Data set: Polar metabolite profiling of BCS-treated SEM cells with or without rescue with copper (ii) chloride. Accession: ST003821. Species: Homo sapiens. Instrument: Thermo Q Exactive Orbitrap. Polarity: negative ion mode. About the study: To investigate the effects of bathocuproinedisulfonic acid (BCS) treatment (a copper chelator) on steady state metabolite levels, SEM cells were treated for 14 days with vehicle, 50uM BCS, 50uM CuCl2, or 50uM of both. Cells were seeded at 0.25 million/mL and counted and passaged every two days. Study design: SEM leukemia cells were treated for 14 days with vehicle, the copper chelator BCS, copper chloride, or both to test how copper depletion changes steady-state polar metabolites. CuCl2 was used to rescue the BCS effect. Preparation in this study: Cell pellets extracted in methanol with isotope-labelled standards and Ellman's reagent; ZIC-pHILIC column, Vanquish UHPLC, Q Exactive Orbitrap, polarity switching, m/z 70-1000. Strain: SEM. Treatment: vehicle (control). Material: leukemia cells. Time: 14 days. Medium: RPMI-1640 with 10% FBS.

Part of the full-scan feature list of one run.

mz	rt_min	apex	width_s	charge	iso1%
159.030	7.23	1.4e5	12	-	-
274.982	7.23	1.3e5	10	-	-
86.025	7.23	1.2e5	12	-	-
458.978	7.23	9.7e4	12	-	-
596.960	7.25	1.3e5	13	-	-
298.003	7.26	1.0e6	14	-	-
164.989	7.26	6.6e5	28	-	-
187.098	7.26	6.5e5	21	-	-
195.030	7.26	3.3e5	12	-	-
141.019	7.26	1.9e5	10	-	-
455.968	7.26	1.7e5	9	-	-
240.051	7.26	1.6e5	13	-	-
201.004	7.26	1.5e5	9	-	-
246.042	7.26	1.3e5	15	-	-
198.954	7.26	1.2e5	12	-	-
487.003	7.26	1.2e5	7	-	-
225.150	7.26	1.0e5	7	-	-
233.982	7.26	9.9e4	4	-	-
303.036	7.28	1.1e6	28	-	-
80.965	7.28	9.2e5	59	-	-
185.155	7.28	2.2e5	55	-	-
295.046	7.28	2.2e5	10	-	-
334.990	7.28	1.9e5	19	-	-
213.982	7.28	1.8e5	13	-	-
196.979	7.28	1.4e5	7	-	-
166.006	7.28	1.4e5	7	-	-
173.082	7.28	1.2e5	15	-	-
277.944	7.28	1.2e5	12	-	-
199.134	7.28	1.2e5	10	-	-
187.061	7.28	1.0e5	12	-	-
321.985	7.28	9.9e4	27	-	-
627.950	7.28	9.6e4	40	-	-
120.070	7.31	1.8e6	13	-	-
458.903	7.31	4.5e5	15	-	-
460.901	7.31	2.5e5	15	-	-
171.041	7.31	2.4e5	21	-	-
812.924	7.31	2.4e5	33	-	-
106.996	7.31	1.7e5	13	-	-
321.064	7.31	1.7e5	9	-	-
249.042	7.31	1.6e5	6	-	-
299.006	7.31	1.4e5	12	-	-
88.004	7.31	1.4e5	12	-	-
112.986	7.31	1.2e5	6	-	-
238.978	7.31	1.0e5	3	-	-
245.039	7.33	7.8e5	14	-	-
625.952	7.33	4.8e5	43	1	30
419.064	7.33	3.5e5	9	1	14
265.073	7.33	6.0e5	10	1	7
124.023	7.33	5.4e5	65	-	-
81.046	7.33	2.8e5	53	-	-
255.062	7.33	2.5e5	10	-	-
355.001	7.33	2.2e5	11	-	-
212.002	7.33	2.0e5	15	-	-
261.042	7.33	1.5e5	10	-	-
127.076	7.33	1.5e5	45	-	-
279.053	7.33	1.4e5	14	-	-
264.077	7.33	1.4e5	9	-	-
308.990	7.33	1.3e5	10	-	-
208.993	7.36	8.4e5	18	-	-
151.061	7.36	7.0e5	15	-	-
168.008	7.36	5.6e5	53	-	-
76.970	7.36	4.8e5	58	-	-
232.063	7.36	1.7e5	15	-	-
201.113	7.36	1.7e5	22	-	-
305.033	7.36	1.4e5	12	-	-
284.268	7.36	1.2e5	59	-	-
285.974	7.36	1.1e5	21	-	-
277.037	7.38	4.5e5	9	1	11
304.981	7.38	3.0e5	18	-	-
375.075	7.38	1.8e5	10	-	-
124.988	7.38	1.9e6	37	1	9
253.002	7.38	1.2e6	10	-	-
101.061	7.38	5.2e5	127	-	-
330.980	7.38	3.4e5	12	-	-
142.999	7.38	3.0e5	21	-	-
131.016	7.38	2.6e5	9	-	-
169.098	7.38	2.1e5	22	-	-
297.009	7.38	1.9e5	12	-	-
124.018	7.38	1.8e5	48	-	-
189.021	7.38	1.7e5	7	-	-
100.986	7.38	1.7e5	45	-	-
263.058	7.38	1.7e5	12	-	-
226.036	7.38	1.5e5	9	-	-
177.092	7.38	1.3e5	18	-	-
372.994	7.38	1.3e5	36	-	-
417.950	7.38	1.1e5	39	-	-
235.052	7.38	1.1e5	9	-	-
114.020	7.38	1.1e5	10	-	-
133.087	7.38	1.1e5	12	-	-
299.965	7.38	1.1e5	9	-	-
244.046	7.38	1.0e5	3	-	-
221.082	7.38	1.0e5	6	-	-
502.021	7.38	9.7e4	16	-	-
207.997	7.41	2.2e5	16	-	-
99.045	7.41	1.1e5	10	-	-
291.053	7.41	1.1e5	16	-	-
232.051	7.43	1.5e6	12	-	-
234.051	7.43	4.4e5	13	-	-
214.036	7.43	3.4e5	19	-	-
394.944	7.43	2.6e5	6	-	-
